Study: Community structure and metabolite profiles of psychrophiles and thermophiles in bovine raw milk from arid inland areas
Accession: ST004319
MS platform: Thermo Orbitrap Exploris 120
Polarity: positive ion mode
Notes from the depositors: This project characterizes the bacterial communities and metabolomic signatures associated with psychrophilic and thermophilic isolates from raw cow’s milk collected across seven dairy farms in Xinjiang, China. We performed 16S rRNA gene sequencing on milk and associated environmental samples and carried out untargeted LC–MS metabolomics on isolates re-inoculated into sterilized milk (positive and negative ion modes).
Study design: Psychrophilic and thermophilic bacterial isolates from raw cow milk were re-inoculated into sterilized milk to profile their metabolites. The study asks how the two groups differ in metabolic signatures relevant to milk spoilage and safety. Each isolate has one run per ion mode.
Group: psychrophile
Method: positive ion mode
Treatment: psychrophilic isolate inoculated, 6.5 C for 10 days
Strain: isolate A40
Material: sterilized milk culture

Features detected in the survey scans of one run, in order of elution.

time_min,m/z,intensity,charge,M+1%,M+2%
7.23,934.5699,2.2e5,-,-,-
7.23,738.5067,1.8e5,-,-,-
7.23,971.9593,1.4e5,-,-,-
7.23,451.3638,1.8e5,-,-,-
7.24,245.2269,2.8e5,-,-,-
7.24,781.1745,2.7e5,-,-,-
7.24,488.4836,1.9e5,-,-,-
7.24,319.3005,1.8e5,-,-,-
7.24,421.7336,1.6e5,-,-,-
7.24,813.1841,1.6e5,-,-,-
7.24,981.2819,1.4e5,-,-,-
7.24,980.2811,1.4e5,-,-,-
7.24,844.8048,3.0e5,-,-,-
7.24,471.1062,2.1e5,-,-,-
7.24,475.3310,1.6e5,-,-,-
7.25,971.7102,3.0e5,-,-,-
7.25,737.5029,2.8e5,-,-,-
7.25,856.2108,2.6e5,-,-,-
7.25,251.0473,3.5e5,-,-,-
7.25,693.4786,3.0e5,-,-,-
7.25,864.6138,1.8e5,-,-,-
7.25,413.3791,1.5e5,-,-,-
7.26,784.0605,3.4e5,-,-,-
7.26,843.8136,3.3e5,-,-,-
7.26,429.0895,2.7e5,-,-,-
7.26,407.3369,2.1e5,-,-,-
7.26,408.3694,2.0e5,-,-,-
7.26,389.3050,1.7e5,-,-,-
7.26,685.1656,1.3e5,-,-,-
7.26,167.0558,3.3e5,-,-,-
7.26,663.5286,2.2e5,-,-,-
7.26,783.7464,1.9e5,-,-,-
7.26,833.2431,1.5e5,-,-,-
7.27,149.0452,2.2e5,-,-,-
7.27,122.0966,2.1e5,-,-,-
7.27,111.5221,2.0e5,-,-,-
7.27,336.3135,1.5e5,-,-,-
7.27,973.9379,2.6e5,-,-,-
7.27,482.1560,2.4e5,-,-,-
7.27,299.0624,2.2e5,-,-,-
7.27,782.3581,2.2e5,-,-,-
7.28,343.2120,2.7e5,-,-,-
7.28,967.2021,2.1e5,-,-,-
7.28,656.2278,2.0e5,-,-,-
7.28,764.6101,2.0e5,-,-,-
7.28,763.6036,1.8e5,-,-,-
7.28,423.2751,1.7e5,-,-,-
7.28,452.3954,1.8e5,-,-,-
7.28,845.2037,1.7e5,-,-,-
7.29,858.4269,2.4e5,-,-,-
7.29,778.3591,2.3e5,-,-,-
7.29,837.7025,2.2e5,-,-,-
7.29,342.2287,1.8e5,-,-,-
7.29,858.8259,3.1e5,-,-,-
7.29,973.6881,2.4e5,-,-,-
7.29,783.8090,2.3e5,2,92,-
7.29,667.4583,2.0e5,-,-,-
7.29,545.5094,1.6e5,-,-,-
7.30,797.5806,2.5e5,-,-,-
7.30,731.4921,2.2e5,-,-,-
7.30,224.1286,2.0e5,-,-,-
7.30,783.5445,1.9e5,-,-,-
7.30,656.6191,1.7e5,-,-,-
7.30,777.3677,1.6e5,-,-,-
7.30,779.5524,3.3e5,-,-,-
7.30,781.3659,3.0e5,-,-,-
7.30,788.5417,2.7e5,-,-,-
7.30,798.5686,2.4e5,-,-,-
7.30,784.0597,2.2e5,-,-,-
7.30,452.4838,2.1e5,-,-,-
7.30,685.5137,2.1e5,-,-,-
7.30,569.4326,2.1e5,-,-,-
7.30,799.5603,2.0e5,-,-,-
7.30,457.3512,1.9e5,-,-,-
7.30,870.5637,1.8e5,-,-,-
7.31,861.8316,3.4e5,-,-,-
7.31,924.5347,1.7e5,-,-,-
7.31,685.6540,1.8e5,-,-,-
7.32,104.1072,1.8e5,-,-,-
7.32,840.0073,3.4e5,-,-,-
7.32,840.4086,3.0e5,-,-,-
7.32,855.4203,2.1e5,-,-,-
7.32,855.2167,3.5e5,-,-,-
7.32,551.4258,2.8e5,-,-,-
7.32,560.8811,1.9e5,-,-,-
7.32,451.3641,1.8e5,-,-,-
7.32,854.1906,1.7e5,-,-,-
7.32,103.5081,1.3e5,-,-,-
7.33,496.4219,2.3e5,-,-,-
7.33,152.9952,1.5e5,-,-,-
7.33,207.0180,1.5e5,-,-,-
7.33,617.1402,1.4e5,-,-,-
7.34,778.1581,2.8e5,-,-,-
7.34,626.3658,2.0e5,-,-,-
7.34,828.6954,1.5e5,-,-,-
7.34,780.9739,3.0e5,-,-,-
7.34,398.2334,2.5e5,-,-,-
7.34,865.2062,2.4e5,-,-,-
7.34,407.3367,2.1e5,-,-,-
7.34,129.1025,1.8e5,-,-,-
